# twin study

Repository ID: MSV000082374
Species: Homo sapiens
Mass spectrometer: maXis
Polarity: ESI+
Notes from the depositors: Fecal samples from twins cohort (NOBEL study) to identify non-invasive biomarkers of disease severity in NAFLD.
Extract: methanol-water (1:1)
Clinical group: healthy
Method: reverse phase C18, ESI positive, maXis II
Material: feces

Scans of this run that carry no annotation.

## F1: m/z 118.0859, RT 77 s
strong (>30%): 118.0861
medium (5-30%): 116.9844

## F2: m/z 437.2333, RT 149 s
strong (>30%): 437.2347
medium (5-30%): 86.0969 110.0188 112.1135 157.0770 164.0431 187.1463 199.0834 202.1023 209.0784 210.1135 215.1584 223.0674 293.1287 299.7415 310.0988 366.1722 368.8918 389.1189 421.1924
weak (<5%): 230.1002 245.1297 250.1524 264.1341 364.7980

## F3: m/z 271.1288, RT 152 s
strong (>30%): 271.1301
medium (5-30%): 96.0821 132.9377 136.0416 137.0101 139.0095 145.0154 159.0866 160.0517 161.0618 174.0733 179.0221 180.9603 189.0414 195.0843 205.0922 207.0549 208.0521 221.0717 233.0710 249.1154 251.0826 254.0701
weak (<5%): 201.9360 203.8252 217.2001 252.0738

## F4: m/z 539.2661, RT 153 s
strong (>30%): 539.2672
medium (5-30%): 86.0970 233.0441 396.1357 481.2721
weak (<5%): 110.0732 127.0873 136.0731 159.0937 172.0399 175.0777 185.1349 195.0866 199.1852 217.1015 227.1076 235.0591 243.0873 246.0788 260.0217 325.1888 361.1659 367.1538 370.6626 377.7341 416.1795 442.4792 483.2640

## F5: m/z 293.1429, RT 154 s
strong (>30%): 293.1429
medium (5-30%): 100.9896 104.0314 137.0147 161.0650 163.0279 174.0849 176.0652 181.0394 183.0839 192.0312 207.0598 210.9458 233.0660 249.0624 249.1192 251.0796 269.1278 271.1271
weak (<5%): 107.1064 119.0044 144.0788 147.0404 161.0053 175.0299 189.0524 262.1236 291.1576

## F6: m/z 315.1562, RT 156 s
strong (>30%): 315.1548
medium (5-30%): 161.0631 163.0271 181.0358 189.0439 207.0538 233.0712 251.0813
weak (<5%): 77.0370 84.0416 89.0561 118.9945 132.0788 133.0882 144.0621 144.0809 145.0507 149.0564 161.0157 166.0845 181.0616 205.0948 207.0297 225.0832 253.0533 262.1224 277.0929 295.1034

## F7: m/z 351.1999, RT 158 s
strong (>30%): 89.0593 133.0854
medium (5-30%): 87.0414 90.0624 102.0672 122.0653 144.0771 166.0900 177.1132 188.1065 221.1357 283.1775
weak (<5%): 91.0757 149.0764 156.0992 169.1136 175.0996 178.1139 179.1173 198.1086 210.1349 222.1387 239.1458 247.1007 265.1645 309.1736 344.1770 347.1754

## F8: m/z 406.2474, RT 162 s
strong (>30%): 89.0597 102.0673 124.0803 133.0855 155.0992 177.1115
medium (5-30%): 80.0546 90.0630 111.0719 134.0877 144.0766 146.0938 164.1046 166.0893 168.1078 188.1036 199.1243 210.1172 221.1389 232.1286 243.1519 265.1656 395.2265 395.7261 403.2082 403.7106 404.2106
weak (<5%): 254.1401

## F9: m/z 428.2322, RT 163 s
strong (>30%): 89.0597 133.0867 428.2314
medium (5-30%): 80.0549 102.0666 111.0738 124.0798 144.0788 146.0938 155.0999 166.0896 177.1122 210.1166 221.1367 425.7268
weak (<5%): 107.0704 117.0900 131.0669 145.0187 163.0278 178.1155 199.0975 199.1269 239.1554 251.0790 265.1586 309.1915 426.2180

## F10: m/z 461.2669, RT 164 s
strong (>30%): 89.0601 133.0851 144.0768 177.1115
medium (5-30%): 90.0623 91.0692 102.0636 111.0716 124.0797 134.0859 142.0912 155.0988 164.1026 166.0920 179.1350 188.1042 207.1131 215.0370 221.1383 222.1457 235.1112 254.1433 262.1495 283.1774 283.2648 450.7418
weak (<5%): 185.1009 209.0940

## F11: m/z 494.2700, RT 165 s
strong (>30%): 494.2697
medium (5-30%): 89.0595 102.0674 133.0840 144.0767 166.0897 177.1122 188.1027 491.2619 491.7686
weak (<5%): 80.0546 87.0453 124.0817 125.0818 131.0751 134.0881 146.0936 155.0967 175.0905 207.0503 210.1161 218.0930 221.1372 233.0700 241.0466 251.0935 306.1491 492.2701

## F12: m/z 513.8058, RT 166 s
strong (>30%): 89.0573 133.0835 177.1135 188.1048
medium (5-30%): 80.0530 87.0463 102.0643 144.0731 145.0170 145.0946 146.0973 159.0931 165.0836 166.0893 175.0948 190.0493 190.1150 221.1379 232.1275 268.9437 287.1586 305.1646 320.1753 360.1208 378.1224 394.2681 488.9301 512.2263
